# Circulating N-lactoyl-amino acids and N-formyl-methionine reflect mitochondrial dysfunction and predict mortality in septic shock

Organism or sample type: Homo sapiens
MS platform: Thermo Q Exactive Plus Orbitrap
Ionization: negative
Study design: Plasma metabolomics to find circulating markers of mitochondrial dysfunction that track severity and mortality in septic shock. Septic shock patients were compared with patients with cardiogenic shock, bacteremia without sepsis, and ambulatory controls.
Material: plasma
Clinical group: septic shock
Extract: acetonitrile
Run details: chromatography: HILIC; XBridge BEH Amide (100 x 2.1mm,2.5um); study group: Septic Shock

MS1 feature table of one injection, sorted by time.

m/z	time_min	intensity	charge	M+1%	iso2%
206.950	4.01	3.2e4	-	-	-
76.959	4.01	3.2e4	-	-	-
119.947	4.04	2.6e5	-	-	-
127.001	4.04	9.6e4	-	-	-
215.068	4.04	8.4e4	-	-	-
255.822	4.04	6.8e4	-	-	-
164.039	4.04	6.6e4	-	-	-
146.966	4.04	6.3e4	-	-	-
185.022	4.04	4.1e4	-	-	-
111.020	4.06	9.1e5	-	-	-
539.250	4.06	5.7e5	-	-	-
243.018	4.06	5.1e5	-	-	-
234.976	4.06	9.8e4	-	-	-
261.041	4.08	5.8e5	-	-	-
188.056	4.08	5.4e5	-	-	-
605.228	4.08	5.0e5	-	-	-
71.014	4.08	3.8e5	-	-	-
262.986	4.08	2.6e5	-	-	-
227.104	4.08	2.2e5	-	-	-
319.000	4.08	1.9e5	-	-	-
217.030	4.09	8.5e5	-	-	-
360.077	4.09	5.5e5	-	-	-
277.074	4.09	4.8e5	-	-	-
335.116	4.09	4.6e5	-	-	-
209.067	4.09	2.3e5	-	-	-
356.070	4.11	8.6e5	-	-	-
328.140	4.11	7.1e5	-	-	-
147.045	4.11	6.0e5	-	-	-
222.030	4.11	5.6e5	-	-	-
196.048	4.11	5.3e5	-	-	-
246.075	4.11	4.6e5	-	-	-
243.968	4.11	4.3e5	-	-	-
263.092	4.11	4.2e5	-	-	-
114.024	4.11	3.6e5	-	-	-
147.030	4.11	3.3e5	-	-	-
118.031	4.11	2.3e5	-	-	-
428.157	4.13	6.8e5	-	-	-
293.034	4.13	6.5e5	-	-	-
103.004	4.13	6.5e5	-	-	-
89.485	4.13	4.6e5	-	-	-
88.568	4.13	4.2e5	-	-	-
399.113	4.13	3.1e5	-	-	-
296.043	4.13	2.5e5	-	-	-
925.720	4.13	2.0e5	-	-	-
224.027	4.13	1.8e5	-	-	-
269.088	4.13	1.8e5	-	-	-
185.076	4.13	1.7e5	-	-	-
207.077	4.15	5.6e5	-	-	-
192.066	4.15	5.5e5	-	-	-
146.983	4.15	3.8e5	-	-	-
217.012	4.15	3.3e5	-	-	-
125.001	4.15	2.8e5	-	-	-
245.064	4.15	2.7e5	-	-	-
279.089	4.15	1.9e5	-	-	-
207.058	4.15	1.7e5	-	-	-
148.980	4.15	1.5e5	-	-	-
627.374	4.17	3.0e5	-	-	-
287.990	4.17	1.9e5	-	-	-
202.068	4.19	3.6e5	-	-	-
174.038	4.19	3.1e5	-	-	-
270.975	4.19	2.5e5	-	-	-
205.072	4.19	2.0e5	-	-	-
126.031	4.19	1.1e5	-	-	-
288.986	4.21	6.1e5	-	-	-
116.972	4.21	4.4e5	-	-	-
119.947	4.21	1.9e5	-	-	-
222.937	4.21	9.7e4	-	-	-
99.009	4.23	2.6e5	-	-	-
173.057	4.23	2.4e5	-	-	-
212.091	4.23	2.3e5	-	-	-
192.998	4.23	1.6e5	-	-	-
231.068	4.23	1.4e5	-	-	-
114.936	4.23	1.2e5	-	-	-
269.979	4.23	9.8e4	-	-	-
220.971	4.23	8.8e4	-	-	-
154.012	4.23	8.5e4	-	-	-
324.097	4.23	8.2e4	-	-	-
193.009	4.23	7.8e4	-	-	-
137.024	4.23	5.9e4	-	-	-
200.061	4.25	7.5e5	-	-	-
287.058	4.25	7.3e5	-	-	-
190.072	4.25	5.9e5	-	-	-
129.019	4.25	5.5e5	-	-	-
116.072	4.25	2.4e5	-	-	-
96.970	4.25	2.4e5	-	-	-
131.084	4.25	1.9e5	-	-	-
186.077	4.25	1.5e5	-	-	-
286.062	4.25	1.5e5	-	-	-
118.969	4.25	1.3e5	-	-	-
110.025	4.25	1.1e5	-	-	-
133.031	4.25	1.0e5	-	-	-
294.156	4.25	9.8e4	-	-	-
211.009	4.25	9.5e4	-	-	-
126.905	4.25	8.2e4	-	-	-
74.962	4.25	7.8e4	-	-	-
171.947	4.25	7.5e4	-	-	-
270.051	4.25	5.2e4	-	-	-
296.074	4.27	5.9e5	-	-	-
186.052	4.27	5.8e5	-	-	-
204.068	4.27	4.3e5	-	-	-
247.063	4.27	1.4e5	-	-	-
317.039	4.27	1.4e5	-	-	-
92.065	4.27	8.4e4	-	-	-
172.031	4.27	8.3e4	-	-	-
330.037	4.27	7.7e4	-	-	-
125.900	4.27	4.9e4	-	-	-
143.046	4.29	9.3e5	-	-	-
210.088	4.29	6.7e5	-	-	-
91.051	4.29	4.4e5	-	-	-
147.066	4.29	2.2e5	-	-	-
125.036	4.29	1.1e5	-	-	-
126.017	4.29	1.0e5	-	-	-
152.033	4.29	9.0e4	-	-	-
115.051	4.29	8.8e4	-	-	-
122.025	4.29	8.3e4	-	-	-
219.087	4.29	6.6e4	-	-	-
280.097	4.29	5.6e4	-	-	-
123.056	4.29	3.8e4	-	-	-
153.031	4.31	7.2e5	1	5	-
265.044	4.31	3.4e5	-	-	-
301.021	4.31	3.4e5	-	-	-
487.132	4.31	2.9e5	-	-	-
253.108	4.31	2.7e5	-	-	-
103.015	4.31	2.2e5	-	-	-
331.033	4.31	1.8e5	-	-	-
95.025	4.31	1.5e5	-	-	-
220.063	4.31	1.5e5	-	-	-
303.018	4.31	1.4e5	-	-	-
235.045	4.31	1.3e5	-	-	-
509.114	4.31	1.2e5	-	-	-
328.040	4.31	1.0e5	-	-	-
289.986	4.31	6.5e4	-	-	-
183.041	4.31	5.7e4	-	-	-
135.895	4.31	5.5e4	-	-	-
355.076	4.31	4.8e4	-	-	-
580.112	4.33	4.7e5	1	14	-
306.058	4.33	3.2e5	-	-	-
216.056	4.33	2.4e5	-	-	-
350.039	4.33	2.2e5	-	-	-
200.104	4.33	2.0e5	-	-	-
165.019	4.33	1.9e5	-	-	-
325.066	4.33	1.9e5	-	-	-
412.039	4.33	1.4e5	-	-	-
327.024	4.33	1.3e5	-	-	-
220.976	4.33	1.3e5	-	-	-
244.059	4.33	1.1e5	-	-	-
416.011	4.33	9.3e4	-	-	-
235.039	4.33	9.3e4	-	-	-
347.047	4.33	9.1e4	-	-	-
394.028	4.33	7.3e4	-	-	-
632.051	4.33	7.1e4	-	-	-
596.074	4.33	5.6e4	-	-	-
129.092	4.33	5.6e4	-	-	-
327.045	4.33	5.3e4	-	-	-
410.060	4.33	5.3e4	-	-	-
758.115	4.33	5.1e4	-	-	-
189.005	4.33	3.7e4	-	-	-
334.043	4.33	3.5e4	-	-	-
362.084	4.35	4.4e5	-	-	-
427.086	4.35	4.3e5	1	13	-
294.113	4.35	3.7e5	2	34	-
131.046	4.35	2.9e5	-	-	-
212.002	4.35	1.8e5	-	-	-
384.080	4.35	1.7e5	-	-	-
449.068	4.35	1.4e5	-	-	-
74.025	4.35	1.4e5	-	-	-
124.023	4.35	1.2e5	-	-	-
417.102	4.35	9.7e4	-	-	-
227.129	4.35	9.6e4	-	-	-
168.012	4.35	7.5e4	-	-	-
215.056	4.35	7.3e4	-	-	-
407.069	4.35	6.5e4	-	-	-
589.233	4.35	6.4e4	-	-	-
233.058	4.35	6.3e4	-	-	-
434.021	4.35	5.6e4	-	-	-
780.097	4.35	5.0e4	-	-	-
656.095	4.35	4.7e4	-	-	-
118.005	4.35	3.7e4	-	-	-
181.000	4.35	2.9e4	-	-	-
140.010	4.37	7.9e5	-	-	-
218.997	4.37	4.3e5	-	-	-
389.022	4.37	3.5e5	-	-	-
139.026	4.37	3.5e5	-	-	-
184.013	4.37	2.9e5	-	-	-
240.975	4.37	2.7e5	-	-	-
97.005	4.37	2.6e5	-	-	-
312.109	4.37	2.5e5	-	-	-
96.021	4.37	2.1e5	-	-	-
367.039	4.37	2.0e5	-	-	-
244.083	4.37	1.8e5	-	-	-
527.286	4.37	1.1e5	-	-	-
112.999	4.37	8.5e4	-	-	-
242.972	4.37	8.2e4	-	-	-
300.952	4.37	7.8e4	-	-	-
446.980	4.37	5.5e4	-	-	-
471.024	4.37	5.4e4	-	-	-
267.091	4.37	3.7e4	-	-	-
268.991	4.37	3.5e4	-	-	-
94.972	4.37	3.3e4	-	-	-
244.094	4.39	3.4e5	-	-	-
